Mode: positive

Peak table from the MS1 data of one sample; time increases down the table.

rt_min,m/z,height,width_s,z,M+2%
6.29,433.229,3.4e3,2,1,-
6.29,561.143,2.4e3,3,-,-
6.29,195.122,2.2e3,3,-,-
6.29,472.213,3.0e3,3,-,-
6.30,513.261,6.6e3,2,2,-
6.30,664.723,5.0e3,2,-,-
6.30,685.391,4.6e3,3,1,-
6.30,486.300,4.1e3,2,2,-
6.30,390.337,4.0e3,3,-,-
6.30,259.147,3.2e3,3,-,-
6.30,505.276,3.0e3,3,2,-
6.31,647.435,7.7e3,3,-,-
6.31,987.569,6.7e3,2,1,-
6.31,648.447,3.0e3,2,-,-
6.31,327.121,2.9e3,5,2,-
6.31,343.194,2.2e3,3,-,-
6.31,524.299,1.5e4,2,1,-
6.31,765.979,1.4e4,2,2,-
6.31,496.973,1.2e4,2,-,-
6.31,289.177,1.1e4,3,2,-
6.31,599.439,1.1e4,2,1,-
6.31,586.305,9.4e3,3,1,-
6.31,805.465,6.7e3,2,2,-
6.31,595.259,6.3e3,3,1,-
6.31,297.148,5.6e3,3,2,-
6.31,258.643,5.5e3,4,-,-
6.31,522.799,4.7e3,3,-,-
6.31,524.802,4.6e3,3,-,-
6.31,997.678,4.5e3,2,-,-
6.31,326.113,3.9e3,4,2,-
6.31,517.312,3.8e3,3,2,-
6.31,570.263,3.8e3,2,-,-
6.31,515.546,3.0e3,1,-,-
6.31,291.617,2.6e3,3,-,-
6.31,311.619,2.6e3,3,2,-
6.31,796.972,2.5e3,2,-,-
6.31,752.944,2.4e3,2,-,-
6.32,502.347,1.7e4,3,1,-
6.32,301.634,1.5e4,4,2,-
6.32,184.073,1.5e4,4,-,-
6.32,280.170,1.5e4,3,-,-
6.32,356.528,1.1e4,3,3,-
6.32,557.798,1.0e4,3,2,-
6.32,602.273,9.3e3,3,-,-
6.32,269.643,8.5e3,2,-,-
6.32,318.619,8.4e3,4,-,-
6.32,177.957,7.9e3,4,-,-
6.32,498.091,7.7e3,2,-,-
6.32,797.473,6.9e3,2,2,-
6.32,565.783,6.7e3,3,1,-
6.32,641.366,6.0e3,4,1,-
6.32,534.788,5.8e3,3,1,-
6.32,267.943,5.7e3,2,-,-
6.32,277.665,5.7e3,4,2,-
6.32,374.189,5.4e3,3,2,-
6.32,754.987,5.1e3,2,2,-
6.32,557.288,5.1e3,3,-,-
6.32,664.244,4.6e3,3,-,-
6.32,619.264,4.6e3,3,1,-
6.32,342.335,4.3e3,3,1,-
6.32,566.300,4.2e3,3,-,-
6.32,482.738,4.2e3,3,2,-
6.32,788.981,3.4e3,2,2,-
6.32,543.274,3.2e3,3,2,-
6.32,351.201,3.2e3,3,3,-
6.32,260.159,3.0e3,2,-,-
6.32,502.009,3.0e3,1,-,-
6.32,648.269,2.9e3,2,-,-
6.32,296.620,2.9e3,3,-,-
6.32,564.772,2.8e3,3,-,-
6.32,304.608,2.7e3,4,-,-
6.32,319.607,2.7e3,4,2,-
6.32,298.144,2.7e3,4,-,-
6.32,290.177,2.6e3,3,-,-
6.32,319.113,2.5e3,3,-,-
6.32,148.533,2.5e3,4,-,-
6.32,485.776,2.5e3,3,-,-
6.32,681.235,2.4e3,4,-,-
6.32,529.302,2.4e3,2,2,-
6.32,620.690,9.9e3,2,-,-
6.32,603.411,9.9e3,4,-,-
6.32,475.215,8.6e3,3,-,-
6.32,318.118,6.6e3,4,-,-
6.32,665.259,5.1e3,4,1,-
6.33,618.246,5.6e3,3,-,-
6.33,450.355,4.8e3,2,1,-
6.33,321.182,2.5e3,3,-,-
6.33,259.631,8.2e3,3,-,-
6.34,559.382,1.5e4,3,-,-
6.34,528.317,1.5e4,2,2,-
6.34,576.655,1.7e4,3,-,-
6.34,366.336,1.1e4,3,1,-
6.34,272.666,4.9e3,3,-,-
6.35,522.589,5.4e3,2,-,-
6.35,240.102,3.8e3,5,-,-
6.35,504.346,3.0e3,4,-,-
6.35,258.130,2.9e3,5,-,-
6.35,629.312,2.6e3,3,-,-
6.35,532.618,1.6e4,2,-,-
6.35,606.307,1.2e4,3,1,-
6.35,337.275,3.8e3,5,-,-
6.35,299.169,3.6e3,3,-,-
6.35,623.292,2.9e3,3,-,-
6.35,607.308,2.7e3,3,-,-
6.35,314.642,2.2e3,3,-,-
6.35,603.538,2.1e3,5,-,-
6.36,365.135,1.2e4,4,1,-
6.36,553.311,8.8e3,3,1,-
6.36,322.632,5.5e3,3,2,-
6.36,560.408,5.4e3,3,1,-
6.36,233.190,2.6e3,5,-,-
6.37,509.287,8.3e3,3,1,13
6.37,488.583,7.7e3,2,-,-
6.37,472.357,1.1e4,3,1,9
6.37,239.969,7.1e3,3,-,-
6.37,437.199,5.5e3,5,-,-
6.38,428.331,9.2e3,3,1,-
6.38,465.260,6.8e3,4,1,-
6.38,405.468,4.9e3,3,-,-
6.38,229.139,3.0e3,14,-,-
6.38,449.502,2.8e3,2,-,-
6.38,356.279,6.1e3,4,1,-
6.38,315.180,5.0e3,3,-,-
6.38,256.954,2.7e3,6,-,-
6.38,121.064,2.4e3,4,-,-
6.39,317.209,1.7e4,4,1,-
6.39,402.354,1.3e4,2,1,-
6.39,271.154,8.7e3,3,-,-
6.39,282.903,3.9e3,4,-,-
6.39,753.519,2.3e3,6,-,-
6.39,603.529,2.3e3,3,-,-
6.39,438.297,9.6e3,3,1,-
6.39,377.209,3.7e3,4,-,-
6.39,151.035,3.4e3,8,-,-
6.39,227.127,2.8e3,5,-,-
6.39,463.266,2.7e3,3,-,-
6.40,184.002,6.9e3,5,-,-
6.40,435.307,5.5e3,4,2,-
6.40,327.252,3.9e3,5,1,-
6.40,257.979,2.5e3,7,-,-
6.40,463.261,2.5e3,3,-,-
6.40,530.322,2.4e3,3,-,-
6.40,394.331,2.4e3,3,-,-
6.40,118.122,1.3e4,2,-,-
6.40,303.231,4.5e3,2,-,-
6.40,217.104,3.5e3,3,-,-
6.41,61.008,5.4e3,174,-,-
6.41,337.104,2.9e3,7,-,-
6.41,261.130,2.5e3,8,-,-
6.42,408.292,6.3e3,3,1,-
6.42,430.277,3.8e3,3,-,-
6.42,82.016,2.6e3,8,-,-
6.42,168.024,2.2e3,6,-,-
6.42,572.372,2.4e3,3,-,-
6.43,422.322,1.1e4,3,-,-
6.44,278.604,7.0e3,3,-,-
6.44,648.213,3.7e3,3,1,-
6.44,258.130,3.5e3,3,-,-
6.44,293.617,2.5e3,3,2,-
6.44,782.565,1.3e4,3,1,-
6.44,536.228,1.1e4,3,1,37
6.44,725.555,9.3e3,3,1,-
6.44,301.609,8.8e3,3,2,-
6.44,586.243,6.9e3,2,-,-
6.44,808.581,5.8e3,3,1,-
6.44,581.250,5.7e3,3,-,-
6.44,564.261,5.3e3,3,-,-
6.44,780.551,5.2e3,6,1,-
6.44,587.159,4.2e3,3,-,-
6.44,510.267,4.0e3,1,2,-
6.44,603.229,3.2e3,3,-,-
6.44,548.281,2.9e3,2,-,-
6.44,527.244,2.7e3,2,-,-
6.44,293.621,2.5e3,3,2,-
6.45,499.785,1.7e4,1,-,-
6.45,997.552,1.6e4,2,1,-
6.45,459.246,1.6e4,3,-,-
6.45,498.231,1.4e4,3,-,-
6.45,251.642,1.4e4,2,2,-
6.45,480.817,1.3e4,2,1,-
6.45,308.294,1.1e4,3,1,-
6.45,457.203,9.6e3,2,1,-
6.45,959.604,5.7e3,2,1,-
6.45,287.610,3.3e3,3,-,-
6.45,310.606,2.7e3,2,-,-
6.45,810.596,2.4e3,9,1,-
6.45,261.626,2.2e3,3,-,-
6.45,422.305,6.6e3,3,-,-
6.45,419.253,4.1e3,4,-,-
6.45,778.930,2.5e3,2,2,-
6.46,470.383,7.8e3,3,-,-
6.46,539.278,6.7e3,2,2,-
6.46,531.289,3.3e3,3,2,-
6.46,265.253,2.2e3,4,-,-
6.46,512.316,6.3e3,3,2,-
6.46,644.263,4.8e3,4,-,-
6.46,435.220,4.7e3,3,-,-
6.46,475.412,4.5e3,3,1,-
6.46,331.620,4.4e3,5,-,-
6.46,368.352,3.1e3,4,-,-
6.47,528.363,1.7e4,3,1,-
6.47,955.545,1.5e4,2,1,17
6.47,544.757,1.4e4,3,-,-
6.47,289.658,1.2e4,4,2,-
6.47,239.636,1.1e4,3,-,-
6.47,497.249,8.5e3,3,2,-
6.47,314.643,6.8e3,5,2,-
6.47,290.639,3.8e3,3,2,-
6.47,757.921,3.8e3,2,2,-
6.47,939.565,2.6e3,3,-,-
6.47,373.872,2.5e3,3,-,-
6.47,470.793,2.5e3,3,-,-
6.47,788.609,2.5e3,5,-,-
6.47,323.634,2.2e3,6,-,-
6.47,322.631,1.8e4,4,2,-
6.47,477.247,1.5e4,4,-,-
6.47,623.298,1.2e4,5,1,-
6.47,273.166,9.3e3,2,-,-
6.47,590.329,7.4e3,4,1,20
6.47,273.667,5.9e3,4,-,-
6.47,533.842,5.1e3,3,-,-
6.47,282.652,4.8e3,4,-,-
6.47,477.779,4.3e3,3,-,-
6.47,801.997,3.9e3,3,2,-
6.47,917.592,3.8e3,2,1,-
6.47,628.290,3.6e3,4,-,-
6.47,645.280,3.6e3,4,1,-
6.47,271.650,3.2e3,3,-,-
6.47,805.003,2.9e3,2,1,-
6.47,501.301,2.5e3,2,-,-
6.47,288.141,2.2e3,3,-,-
6.47,788.620,2.2e3,5,-,-
6.48,491.310,1.3e4,3,1,-
6.48,420.286,1.2e4,4,1,-
6.48,184.072,8.2e3,3,-,-
6.48,510.287,6.8e3,3,2,-
6.48,518.775,6.6e3,3,-,-
6.48,717.944,6.6e3,2,2,-
6.48,177.958,6.0e3,5,-,-
6.48,552.319,5.2e3,3,2,-
6.48,251.152,5.2e3,2,-,-
6.48,736.916,5.1e3,2,2,-
6.48,770.962,4.5e3,3,2,-
6.48,240.099,3.3e3,2,-,-
6.48,550.319,3.0e3,2,2,-
6.48,981.608,2.9e3,2,-,-
6.48,897.556,2.8e3,2,-,-
6.48,728.933,2.7e3,3,2,-
6.48,578.278,2.4e3,4,-,-
6.48,759.968,2.3e3,3,2,-
6.48,439.802,1.4e4,2,-,-
6.48,417.236,1.4e4,3,1,-
6.48,913.531,1.3e4,3,1,17
6.48,474.228,1.2e4,4,-,-
6.48,506.276,1.1e4,4,1,-
6.48,364.263,7.3e3,4,1,-
6.48,482.585,6.9e3,2,-,-
6.48,508.285,6.2e3,3,2,-
6.48,875.582,4.7e3,2,1,-
6.48,612.320,4.7e3,5,-,-
6.48,230.638,4.4e3,4,-,-
6.48,521.835,3.9e3,3,-,-
6.48,528.254,3.3e3,3,-,-
6.48,395.260,3.0e3,3,-,-
6.48,449.781,2.3e3,3,-,-
6.48,870.493,2.2e3,2,-,-
6.49,479.300,8.7e3,2,-,-
6.49,494.217,7.6e3,3,1,49
6.49,247.630,6.1e3,4,2,-
6.49,476.748,5.4e3,3,-,-
6.49,451.212,4.2e3,4,-,-
6.49,468.256,3.1e3,2,2,-
6.49,240.622,2.3e3,3,-,-
6.49,539.240,6.7e3,3,-,-
6.49,372.346,5.8e3,4,1,-
6.49,331.126,3.9e3,5,-,-
6.50,260.149,7.9e3,3,-,-
6.50,480.566,6.5e3,2,-,-
6.50,566.315,5.2e3,4,1,-
6.50,544.231,4.3e3,4,-,-
6.50,302.632,2.4e3,4,-,-
6.50,530.323,6.7e3,3,1,-
6.50,389.267,2.5e3,3,-,-
6.51,321.212,1.0e4,1,-,-
6.51,198.941,1.0e4,1,-,-
6.51,101.951,7.2e3,2,-,-
6.51,231.910,6.8e3,6,-,-
6.52,448.339,9.8e3,3,-,-
6.52,564.298,6.7e3,3,1,-
6.52,400.304,4.6e3,12,1,-
6.52,621.294,3.9e3,4,1,-
6.52,319.138,2.4e3,4,-,-
6.52,563.298,2.4e3,4,-,-
6.52,268.656,2.3e3,2,-,-
6.52,594.353,9.6e3,2,1,-
6.52,468.309,4.0e3,4,-,-
6.52,637.265,3.9e3,5,1,-
6.52,258.130,3.2e3,11,-,-
6.52,548.374,2.8e3,3,-,-
6.53,305.662,5.4e3,3,2,-
6.53,518.256,1.2e4,3,-,-
6.53,300.991,7.2e3,3,1,15
6.53,363.319,4.3e3,3,-,-
6.54,503.294,3.0e3,3,-,-
6.55,834.580,4.6e3,3,1,-
6.55,301.140,5.9e3,4,1,-
6.55,623.302,2.8e3,3,-,-
6.55,367.285,2.5e3,4,-,-
6.55,168.024,2.1e3,6,-,-
6.56,406.270,7.9e3,8,-,-
6.56,399.176,7.0e3,3,-,-
6.56,508.303,3.8e3,3,1,-
6.56,272.666,2.9e3,3,-,-
6.56,355.072,2.9e3,3,1,-
6.56,289.658,2.8e3,3,-,-
6.56,790.553,1.3e4,3,1,-
6.56,371.100,3.3e3,3,1,-
6.56,229.142,3.2e3,3,-,-
6.56,290.944,2.2e3,29,-,-
6.57,184.003,6.5e3,30,-,-
6.57,239.966,6.4e3,6,-,-
6.57,788.620,2.5e3,3,-,-
6.57,167.012,1.1e4,32,-,-
6.57,255.945,9.9e3,31,-,-
6.57,272.933,5.0e3,11,-,-
6.57,232.927,4.6e3,29,-,-
6.57,160.988,2.7e3,31,-,-
6.58,143.996,1.5e4,31,-,-
6.58,239.969,6.3e3,7,-,-
6.58,751.482,3.5e3,3,-,-
6.58,282.903,3.4e3,16,-,-
6.58,317.209,2.6e3,32,-,-
6.58,218.151,2.4e3,33,-,-
6.58,229.139,3.4e3,4,-,-
6.58,398.764,2.2e3,9,-,-
6.60,707.453,5.1e3,3,-,-
6.60,82.014,2.5e3,4,-,-
6.61,548.268,3.9e3,2,-,-
6.61,342.336,1.4e4,3,1,-
6.61,824.538,3.1e3,4,1,-
6.61,461.232,2.9e3,4,-,-
6.61,504.270,2.5e3,3,-,-
6.62,452.373,1.1e4,3,1,-
6.62,663.425,6.2e3,3,-,-
6.62,326.380,4.8e3,3,1,-
6.63,482.235,9.7e3,3,-,-
6.63,464.703,6.2e3,2,-,-
6.63,483.287,5.3e3,3,2,-
6.63,441.210,4.1e3,4,-,-
6.63,483.786,3.3e3,3,-,-
6.63,632.218,3.1e3,4,1,-
6.63,446.306,2.4e3,2,-,-
6.63,522.229,2.4e3,3,-,-
6.63,244.149,2.2e3,5,-,-
6.63,443.250,8.8e3,7,-,-
6.63,292.300,8.0e3,3,1,-
6.63,243.644,6.1e3,4,2,-
6.63,270.609,5.8e3,4,-,-
6.63,565.254,5.2e3,4,1,-
6.63,592.330,3.5e3,3,1,-
6.63,310.311,3.3e3,4,-,-
6.63,788.608,2.6e3,2,-,-
6.64,273.667,1.5e4,3,2,-
6.64,619.405,6.8e3,3,-,-
6.64,528.343,2.9e3,3,-,-
6.64,781.512,2.4e3,3,-,-
6.64,726.556,2.2e3,5,-,-
6.64,780.518,5.5e3,3,-,-
6.64,427.303,4.2e3,13,-,-
6.64,272.659,3.8e3,4,-,-
6.65,293.662,9.0e3,3,2,-
6.65,253.633,4.3e3,3,2,-
6.65,82.016,2.5e3,7,-,-
6.65,632.323,2.3e3,3,-,-
6.65,229.139,2.9e3,3,-,-
6.65,437.197,2.6e3,4,-,-
6.66,414.357,1.0e4,3,1,-
6.66,575.377,7.3e3,3,-,-
6.66,239.966,6.2e3,4,1,-
6.66,490.290,5.5e3,3,1,-
6.66,421.271,8.5e3,28,-,-
6.66,440.411,4.7e3,3,1,-
6.67,736.482,7.4e3,3,1,9
6.67,217.107,4.4e3,7,-,-
6.67,297.240,3.5e3,5,1,-
6.67,341.265,2.8e3,13,-,-
6.67,227.201,2.4e3,6,-,-
6.67,343.285,2.4e3,2,-,-
6.68,526.395,1.3e4,3,1,-
6.68,531.350,7.4e3,3,-,-
6.68,274.656,1.4e4,3,2,-
6.68,594.307,4.5e3,3,1,-
6.68,231.907,2.8e3,18,-,-
6.68,316.630,2.2e3,3,-,-
6.69,422.275,2.1e3,32,-,-
6.69,487.319,5.0e3,2,-,-
6.69,603.534,2.7e3,14,-,-
6.70,309.279,6.7e3,3,1,51
6.70,482.371,4.1e3,3,1,-
6.70,331.255,2.4e3,4,-,-
